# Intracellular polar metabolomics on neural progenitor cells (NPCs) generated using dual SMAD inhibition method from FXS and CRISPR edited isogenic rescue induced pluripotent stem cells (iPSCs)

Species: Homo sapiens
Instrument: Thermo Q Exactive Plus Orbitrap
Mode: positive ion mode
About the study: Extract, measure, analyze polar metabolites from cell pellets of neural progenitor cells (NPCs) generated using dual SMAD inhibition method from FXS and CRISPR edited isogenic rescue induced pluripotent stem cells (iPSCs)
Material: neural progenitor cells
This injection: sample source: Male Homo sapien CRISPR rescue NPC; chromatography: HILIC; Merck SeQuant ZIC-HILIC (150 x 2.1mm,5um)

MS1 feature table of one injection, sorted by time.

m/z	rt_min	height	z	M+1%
166.053	7.27	3.9e5	-	-
284.196	7.27	1.8e5	-	-
80.948	7.27	1.1e5	-	-
120.091	7.27	1.0e5	-	-
166.046	7.27	7.5e4	-	-
96.064	7.27	6.9e4	-	-
140.070	7.30	1.8e5	-	-
428.275	7.30	1.4e5	-	-
207.076	7.30	7.1e4	-	-
91.055	7.32	2.1e5	-	-
279.159	7.32	1.5e5	-	-
402.144	7.32	1.3e5	-	-
218.129	7.32	9.3e4	-	-
192.138	7.32	6.7e4	-	-
240.142	7.32	5.7e4	-	-
163.123	7.32	5.5e4	-	-
98.984	7.34	9.1e4	-	-
435.165	7.34	6.0e4	-	-
75.056	7.34	5.2e4	-	-
344.091	7.37	3.3e5	-	-
212.084	7.37	2.0e5	-	-
259.092	7.37	2.0e5	-	-
118.082	7.37	1.6e5	-	-
269.039	7.37	1.6e5	-	-
136.056	7.37	9.4e4	-	-
126.066	7.37	7.8e4	-	-
220.133	7.37	7.8e4	-	-
153.121	7.37	6.5e4	-	-
247.057	7.39	6.1e5	-	-
194.129	7.39	2.8e5	-	-
204.123	7.39	1.9e5	-	-
479.191	7.39	1.5e5	-	-
203.102	7.39	1.1e5	-	-
212.109	7.39	1.0e5	-	-
173.021	7.39	8.0e4	-	-
180.129	7.39	7.7e4	-	-
175.108	7.39	7.7e4	-	-
200.139	7.39	7.3e4	-	-
236.139	7.39	6.5e4	-	-
168.077	7.41	3.8e5	-	-
